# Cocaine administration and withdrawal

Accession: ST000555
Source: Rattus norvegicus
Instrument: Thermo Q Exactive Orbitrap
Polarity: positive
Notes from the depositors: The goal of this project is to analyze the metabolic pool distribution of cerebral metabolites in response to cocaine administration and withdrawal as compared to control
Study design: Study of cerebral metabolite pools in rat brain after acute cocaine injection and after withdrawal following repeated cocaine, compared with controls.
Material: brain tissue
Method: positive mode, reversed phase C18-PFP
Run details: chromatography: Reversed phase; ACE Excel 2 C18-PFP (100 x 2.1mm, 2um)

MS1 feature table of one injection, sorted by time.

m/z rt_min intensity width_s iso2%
784.3 3.68 4.7e4 2 -
834.8 3.68 3.1e4 4 -
352.3 3.68 1.2e5 3 -
952.7 3.68 4.9e4 4 -
345.2 3.68 3.2e4 2 -
935.9 3.69 4.3e4 3 -
940.0 3.69 3.8e4 2 -
540.4 3.69 3.8e4 3 -
939.1 3.69 3.6e4 4 -
949.0 3.69 3.4e4 6 -
909.4 3.70 5.6e4 2 -
805.8 3.70 3.2e4 6 -
794.0 3.70 3.1e4 6 -
682.5 3.71 3.4e4 4 -
805.5 3.71 3.2e4 3 -
901.7 3.71 1.2e5 4 -
382.0 3.71 5.0e4 2 -
909.9 3.71 4.9e4 3 -
121.1 3.71 3.4e4 9 -
144.2 3.72 3.1e4 10 -
183.0 3.73 1.2e5 3 -
562.4 3.73 4.5e4 4 -
166.3 3.73 1.4e5 3 -
168.1 3.73 1.3e5 3 -
414.8 3.73 1.1e5 2 -
416.0 3.73 1.0e5 2 14
424.0 3.73 8.9e4 2 -
363.2 3.73 5.3e4 2 -
431.0 3.73 5.0e4 2 -
290.0 3.73 4.5e4 3 -
394.8 3.73 4.5e4 3 -
411.2 3.73 4.2e4 2 -
408.2 3.73 3.8e4 3 -
406.4 3.73 3.7e4 3 -
373.2 3.73 3.5e4 4 -
402.0 3.73 3.4e4 3 -
489.9 3.73 3.3e4 3 -
396.1 3.73 3.3e4 3 -
398.4 3.73 3.3e4 2 -
190.1 3.73 3.2e4 9 -
395.4 3.74 9.1e4 2 -
359.2 3.74 8.3e4 3 -
407.1 3.74 8.2e4 2 -
429.9 3.74 8.1e4 2 -
320.9 3.74 4.8e4 4 -
394.3 3.74 4.6e4 2 -
475.4 3.74 4.5e4 3 -
399.3 3.74 3.1e4 2 -
945.0 3.74 3.1e4 2 -
361.2 3.75 1.0e5 2 -
360.2 3.75 8.1e4 3 -
362.2 3.75 4.9e4 2 -
297.2 3.75 3.7e4 2 -
415.4 3.75 3.6e4 4 -
346.3 3.75 3.3e4 3 -
555.1 3.75 3.0e4 3 -
377.0 3.75 1.3e5 2 -
95.6 3.75 9.0e4 5 -
376.1 3.75 7.6e4 3 -
345.2 3.75 5.4e4 2 -
794.4 3.75 4.8e4 5 -
924.0 3.75 3.0e4 3 -
916.5 3.76 7.7e4 2 -
917.2 3.76 6.1e4 2 -
185.2 3.77 8.1e4 53 -
276.2 3.77 7.1e4 2 -
375.2 3.77 4.7e4 5 -
781.0 3.77 3.3e4 2 -
751.6 3.77 3.3e4 2 -
874.1 3.78 9.4e4 6 -
584.4 3.78 5.4e4 4 -
880.8 3.78 4.3e4 3 -
661.0 3.78 3.6e4 2 -
957.1 3.78 3.2e4 5 -
437.3 3.78 7.0e4 3 -
749.7 3.78 6.7e4 3 -
438.3 3.78 4.8e4 4 -
504.3 3.78 4.1e4 2 -
881.7 3.79 6.1e4 2 -
852.2 3.79 1.1e5 4 -
710.6 3.79 5.3e4 3 -
447.8 3.79 5.2e4 3 -
934.6 3.79 5.2e4 2 -
275.2 3.79 4.4e4 4 -
313.2 3.79 4.0e4 4 -
428.4 3.79 3.8e4 2 -
935.2 3.79 3.7e4 3 -
903.7 3.79 3.6e4 3 -
888.4 3.80 8.1e4 2 -
896.2 3.80 4.9e4 6 -
913.7 3.80 3.6e4 2 -
909.8 3.80 3.4e4 5 -
883.4 3.81 1.2e5 3 -
899.1 3.81 1.1e5 2 -
848.9 3.81 9.8e4 3 22
897.2 3.81 9.6e4 2 -
884.2 3.81 6.2e4 5 -
887.7 3.81 6.0e4 4 -
894.2 3.81 3.7e4 2 -
902.8 3.81 3.6e4 2 -
